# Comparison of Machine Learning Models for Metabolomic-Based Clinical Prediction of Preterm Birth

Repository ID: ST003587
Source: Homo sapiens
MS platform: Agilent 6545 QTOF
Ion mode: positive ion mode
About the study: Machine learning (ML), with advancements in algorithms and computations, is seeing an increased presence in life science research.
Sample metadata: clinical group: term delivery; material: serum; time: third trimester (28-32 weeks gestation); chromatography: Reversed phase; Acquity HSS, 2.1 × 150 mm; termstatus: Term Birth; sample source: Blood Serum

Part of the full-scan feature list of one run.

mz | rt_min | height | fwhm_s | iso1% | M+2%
285.166 | 6.34 | 9.8e2 | 4 | - | -
303.083 | 6.34 | 7.9e2 | 4 | - | -
341.156 | 6.35 | 4.9e3 | 3 | 14 | -
499.249 | 6.35 | 3.0e3 | 4 | 28 | -
326.981 | 6.35 | 1.1e3 | 3 | - | -
247.093 | 6.35 | 9.7e2 | 4 | - | -
126.548 | 6.35 | 7.5e2 | 5 | - | -
127.112 | 6.35 | 7.5e2 | 4 | - | -
353.203 | 6.35 | 2.2e3 | 8 | - | -
217.081 | 6.35 | 7.5e2 | 9 | - | -
155.106 | 6.35 | 7.3e2 | 5 | - | -
139.111 | 6.35 | 6.6e2 | 4 | - | -
565.317 | 6.36 | 1.1e3 | 8 | 31 | -
684.419 | 6.36 | 8.2e2 | 7 | - | -
500.285 | 6.36 | 7.0e2 | 6 | - | -
363.215 | 6.36 | 1.8e3 | 3 | - | -
253.104 | 6.36 | 7.2e2 | 6 | - | -
323.145 | 6.37 | 8.4e2 | 18 | - | -
683.416 | 6.38 | 2.7e3 | 8 | - | -
340.208 | 6.38 | 1.2e3 | 4 | - | -
209.115 | 6.38 | 3.1e3 | 4 | 13 | -
353.704 | 6.38 | 8.7e2 | 8 | - | -
208.075 | 6.38 | 8.3e2 | 3 | - | -
230.174 | 6.39 | 3.1e3 | 3 | 13 | -
184.169 | 6.39 | 6.7e2 | 4 | - | -
212.164 | 6.40 | 4.5e3 | 3 | 13 | -
299.145 | 6.40 | 9.9e2 | 6 | - | -
222.146 | 6.40 | 4.4e3 | 8 | 13 | -
235.093 | 6.40 | 3.8e3 | 4 | 14 | -
190.086 | 6.40 | 1.9e3 | 4 | - | -
130.065 | 6.41 | 1.3e3 | 4 | - | -
609.343 | 6.41 | 8.8e2 | 9 | 30 | -
375.216 | 6.41 | 2.4e3 | 9 | - | -
279.156 | 6.41 | 2.2e3 | 21 | - | -
279.119 | 6.43 | 1.1e3 | 5 | - | -
285.130 | 6.43 | 1.7e3 | 4 | 18 | -
727.442 | 6.43 | 1.3e3 | 8 | 35 | -
375.717 | 6.43 | 9.9e2 | 8 | - | -
155.038 | 6.43 | 9.9e2 | 3 | - | -
257.034 | 6.43 | 7.5e2 | 3 | - | -
252.123 | 6.44 | 1.9e3 | 3 | - | -
202.082 | 6.44 | 8.8e2 | 4 | - | -
122.096 | 6.45 | 2.4e3 | 4 | - | -
389.249 | 6.45 | 4.1e3 | 6 | 17 | -
397.229 | 6.45 | 2.6e3 | 8 | 38 | -
342.106 | 6.45 | 1.2e3 | 4 | - | -
329.156 | 6.45 | 8.0e2 | 8 | - | -
105.033 | 6.46 | 7.5e2 | 3 | - | -
121.089 | 6.46 | 6.7e2 | 3 | - | -
243.156 | 6.46 | 4.1e3 | 4 | 12 | -
242.247 | 6.46 | 2.6e3 | 4 | 17 | -
653.369 | 6.46 | 7.2e2 | 8 | - | -
309.130 | 6.48 | 2.3e3 | 4 | 15 | -
195.099 | 6.48 | 1.0e3 | 5 | - | -
495.218 | 6.48 | 9.0e2 | 4 | - | -
191.104 | 6.49 | 4.7e3 | 14 | - | -
277.140 | 6.49 | 2.1e3 | 32 | - | -
265.103 | 6.49 | 9.8e2 | 10 | - | -
246.242 | 6.49 | 3.6e3 | 3 | - | -
771.468 | 6.49 | 7.2e2 | 8 | - | -
241.104 | 6.50 | 8.9e2 | 4 | - | -
318.226 | 6.50 | 7.3e2 | 4 | - | -
419.242 | 6.50 | 2.3e3 | 8 | 42 | -
433.275 | 6.51 | 2.2e3 | 8 | 22 | -
339.176 | 6.52 | 2.3e3 | 5 | - | -
244.263 | 6.53 | 4.8e3 | 4 | 17 | -
477.302 | 6.53 | 3.9e3 | 8 | 21 | -
216.195 | 6.53 | 2.0e3 | 3 | - | -
214.144 | 6.53 | 8.8e2 | 4 | - | -
314.231 | 6.54 | 1.0e3 | 4 | - | -
267.156 | 6.54 | 8.3e2 | 5 | - | -
302.031 | 6.54 | 6.8e2 | 3 | - | -
441.255 | 6.54 | 2.0e3 | 8 | 47 | -
219.174 | 6.54 | 1.4e3 | 4 | - | -
219.097 | 6.55 | 9.5e2 | 5 | - | -
382.206 | 6.55 | 6.9e2 | 8 | - | -
251.161 | 6.56 | 9.1e2 | 8 | - | -
157.122 | 6.56 | 8.1e2 | 4 | - | -
279.203 | 6.56 | 6.7e2 | 4 | - | -
287.182 | 6.56 | 1.7e3 | 9 | 20 | -
235.093 | 6.57 | 1.5e3 | 4 | - | -
237.145 | 6.58 | 4.3e3 | 6 | 16 | -
178.099 | 6.58 | 2.6e3 | 3 | - | -
521.328 | 6.59 | 5.4e3 | 8 | 21 | -
463.268 | 6.59 | 1.8e3 | 8 | - | -
205.122 | 6.59 | 1.1e3 | 4 | - | -
404.219 | 6.59 | 7.9e2 | 7 | - | -
291.119 | 6.59 | 6.8e2 | 8 | - | -
121.089 | 6.59 | 4.2e3 | 4 | - | -
253.141 | 6.59 | 2.1e3 | 6 | 17 | -
216.099 | 6.60 | 1.5e3 | 3 | - | -
122.096 | 6.60 | 2.0e3 | 6 | - | -
463.770 | 6.60 | 7.8e2 | 8 | - | -
267.120 | 6.61 | 3.9e3 | 5 | 13 | -
277.176 | 6.61 | 6.9e2 | 3 | - | -
263.124 | 6.61 | 2.4e3 | 7 | 12 | -
236.161 | 6.61 | 7.2e2 | 3 | - | -
485.281 | 6.62 | 1.3e3 | 8 | 69 | -
426.232 | 6.62 | 6.8e2 | 7 | - | -
243.158 | 6.62 | 2.1e3 | 3 | 12 | -
